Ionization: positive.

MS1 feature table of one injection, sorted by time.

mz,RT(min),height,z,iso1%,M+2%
428.030,1.96,6.2e1,-,-,-
160.079,1.96,5.8e1,-,-,-
511.976,1.96,4.3e1,-,-,-
147.046,1.96,3.2e1,-,-,-
185.984,1.96,2.9e1,-,-,-
383.840,1.99,3.8e1,-,-,-
343.807,2.00,2.7e1,-,-,-
380.837,2.00,4.9e1,-,-,-
201.975,2.00,2.9e1,-,-,-
152.053,2.00,2.8e1,-,-,-
378.840,2.02,3.4e1,-,-,-
187.973,2.03,2.6e1,-,-,-
384.832,2.04,4.0e1,-,-,-
100.957,2.04,2.8e1,-,-,-
110.974,2.04,2.4e1,-,-,-
114.958,2.05,6.9e1,-,-,-
161.966,2.05,2.3e1,-,-,-
341.812,2.05,2.3e1,-,-,-
388.837,2.05,2.3e1,-,-,-
182.962,2.05,9.4e1,-,-,-
177.051,2.05,3.4e1,-,-,-
103.962,2.05,2.3e1,-,-,-
343.806,2.05,2.3e1,-,-,-
379.835,2.06,3.0e1,-,-,-
223.062,2.06,2.3e1,-,-,-
149.026,2.07,3.5e1,-,-,-
188.976,2.07,3.1e1,-,-,-
300.852,2.07,2.7e1,-,-,-
116.956,2.08,3.5e1,-,-,-
144.961,2.09,2.8e1,-,-,-
149.929,2.10,3.9e1,-,-,-
142.960,2.10,3.3e1,-,-,-
119.959,2.10,2.8e1,-,-,-
300.858,2.10,2.4e1,-,-,-
139.987,2.11,9.3e1,-,-,-
149.933,2.11,5.7e1,-,-,-
384.833,2.12,5.4e1,-,-,-
380.834,2.12,4.9e1,-,-,-
281.045,2.12,3.5e1,-,-,-
383.835,2.13,4.5e1,-,-,-
382.834,2.14,4.7e1,-,-,-
243.928,2.15,4.2e1,-,-,-
155.967,2.16,2.5e1,-,-,-
147.938,2.16,7.9e1,-,-,-
114.956,2.16,7.3e1,-,-,-
112.014,2.16,5.5e1,-,-,-
245.924,2.16,3.7e1,-,-,-
130.965,2.17,6.4e1,-,-,-
185.985,2.17,3.7e1,-,-,-
381.839,2.17,3.2e1,-,-,-
188.975,2.17,2.4e1,-,-,-
186.954,2.18,8.7e1,-,-,-
281.047,2.18,3.8e1,-,-,-
156.964,2.18,2.5e1,-,-,-
142.987,2.19,6.8e1,-,-,-
178.987,2.20,4.1e1,-,-,-
188.970,2.20,2.4e1,-,-,-
254.157,2.21,8.9e1,-,-,-
128.950,2.21,6.7e1,-,-,-
139.986,2.22,1.0e2,-,-,-
388.840,2.22,2.4e1,-,-,-
201.974,2.22,2.6e1,-,-,-
306.879,2.22,2.3e1,-,-,-
114.958,2.23,6.6e1,-,-,-
418.125,2.23,3.6e1,-,-,-
341.810,2.24,3.1e1,-,-,-
540.130,2.24,2.7e1,1,28,-
142.958,2.24,2.7e1,-,-,-
267.893,2.24,2.7e1,-,-,-
108.962,2.24,2.3e1,-,-,-
135.968,2.25,2.4e1,-,-,-
125.964,2.27,5.6e1,-,-,-
539.115,2.27,3.0e1,-,-,-
339.813,2.27,2.7e1,-,-,-
138.977,2.28,9.0e1,-,-,-
156.137,2.28,2.5e1,-,-,-
298.082,2.29,2.4e1,-,-,-
439.059,2.30,5.5e1,-,-,-
290.980,2.30,2.5e1,-,-,-
148.058,2.31,2.4e1,-,-,-
168.045,2.32,4.7e1,-,-,-
377.839,2.32,3.2e1,-,-,-
166.003,2.32,2.6e1,-,-,-
262.989,2.32,2.6e1,-,-,-
267.900,2.32,2.4e1,-,-,-
142.990,2.33,5.8e1,-,-,-
129.036,2.33,5.7e1,-,-,-
249.982,2.33,5.7e1,-,-,-
297.082,2.33,5.5e1,-,-,-
101.042,2.33,3.1e1,-,-,-
132.009,2.33,2.8e1,-,-,-
122.005,2.33,2.5e1,-,-,-
131.011,2.33,4.1e1,-,-,-
209.041,2.34,7.0e1,-,-,-
149.930,2.34,4.5e1,-,-,-
189.990,2.35,9.2e1,-,-,-
190.993,2.35,5.9e1,-,-,-
164.070,2.35,3.4e1,-,-,-
146.991,2.35,2.8e1,-,-,-
119.957,2.36,2.7e1,-,-,-
227.021,2.36,2.5e1,-,-,-
126.966,2.39,2.8e1,-,-,-
149.019,2.39,2.7e1,-,-,-
140.951,2.40,7.8e1,-,-,-
384.837,2.40,4.5e1,-,-,-
142.987,2.41,4.5e1,-,-,-
385.836,2.41,3.9e1,-,-,-
137.963,2.43,5.5e1,-,-,-
177.054,2.43,4.4e1,-,-,-
266.148,2.43,4.1e1,-,-,-
149.931,2.43,4.1e1,-,-,-
386.839,2.44,4.5e1,-,-,-
116.957,2.44,4.0e1,-,-,-
147.933,2.45,5.5e1,-,-,-
160.035,2.47,2.3e1,-,-,-
552.957,2.48,3.3e1,-,-,-
399.082,2.48,2.7e1,-,-,-
533.957,2.48,2.6e1,-,-,-
297.078,2.49,5.1e1,-,-,-
131.049,2.49,4.0e1,-,-,-
149.022,2.49,3.2e1,-,-,-
371.088,2.49,2.4e1,-,-,-
526.963,2.49,3.2e1,-,-,-
149.057,2.49,2.6e1,-,-,-
298.972,2.50,2.4e1,-,-,-
524.971,2.51,8.7e1,-,-,-
523.968,2.51,5.4e1,-,-,-
519.968,2.52,5.6e1,-,-,-
369.098,2.52,4.1e1,-,-,-
237.030,2.52,3.6e1,-,-,-
434.852,2.52,3.3e1,-,-,-
145.051,2.52,3.2e1,-,-,-
513.973,2.52,3.2e1,-,-,-
367.089,2.52,2.6e1,-,-,-
536.962,2.53,9.8e1,-,-,-
368.081,2.53,5.5e1,-,-,-
236.946,2.53,4.3e1,-,-,-
291.105,2.53,3.5e1,-,-,-
371.082,2.53,3.3e1,-,-,-
321.989,2.53,3.0e1,-,-,-
381.839,2.53,3.0e1,-,-,-
366.078,2.53,2.6e1,-,-,-
219.018,2.53,2.3e1,-,-,-
538.968,2.54,5.4e1,-,-,-
177.052,2.54,4.2e1,-,-,-
382.837,2.55,5.4e1,-,-,-
271.875,2.55,2.6e1,-,-,-
182.961,2.55,7.4e1,-,-,-
125.966,2.55,5.3e1,-,-,-
185.985,2.55,3.1e1,-,-,-
379.841,2.55,2.8e1,-,-,-
380.841,2.56,4.2e1,-,-,-
269.879,2.56,3.7e1,-,-,-
432.851,2.56,3.4e1,-,-,-
383.837,2.57,4.2e1,-,-,-
378.834,2.57,2.7e1,-,-,-
265.992,2.58,7.2e1,-,-,-
386.836,2.58,3.8e1,-,-,-
177.054,2.58,3.7e1,-,-,-
384.107,2.59,8.7e1,-,-,-
178.086,2.59,8.4e1,-,-,-
178.992,2.59,4.1e1,-,-,-
384.831,2.59,3.9e1,-,-,-
169.048,2.59,3.0e1,-,-,-
147.936,2.60,6.1e1,-,-,-
194.082,2.60,2.8e1,-,-,-
384.838,2.61,3.8e1,-,-,-
385.842,2.61,2.9e1,-,-,-
114.958,2.62,7.2e1,-,-,-
211.020,2.62,3.2e1,-,-,-
383.831,2.63,4.1e1,-,-,-
133.930,2.64,2.7e1,-,-,-
149.022,2.65,3.1e1,-,-,-
195.028,2.65,3.0e1,-,-,-
383.836,2.66,4.4e1,-,-,-
307.966,2.66,4.8e1,-,-,-
433.120,2.66,4.8e1,-,-,-
158.080,2.68,2.6e1,-,-,-
378.838,2.68,2.5e1,-,-,-
206.042,2.70,8.6e1,-,-,-
381.830,2.70,2.8e1,-,-,-
471.095,2.71,6.5e1,-,-,-
128.950,2.71,6.5e1,-,-,-
119.959,2.72,2.5e1,-,-,-
380.836,2.73,5.0e1,-,-,-
100.956,2.73,2.8e1,-,-,-
147.936,2.74,8.2e1,-,-,-
142.988,2.74,5.6e1,-,-,-
382.834,2.74,4.7e1,-,-,-
119.956,2.74,3.7e1,-,-,-
384.833,2.76,4.1e1,-,-,-
186.981,2.77,8.2e1,-,-,-
185.986,2.77,2.8e1,-,-,-
534.020,2.78,3.5e1,-,-,-
538.011,2.79,7.7e1,-,-,-
220.080,2.79,6.7e1,-,-,-
188.106,2.79,5.0e1,-,-,-
456.054,2.79,3.1e1,-,-,-
417.024,2.79,2.4e1,-,-,-
188.109,2.80,6.0e1,-,-,-
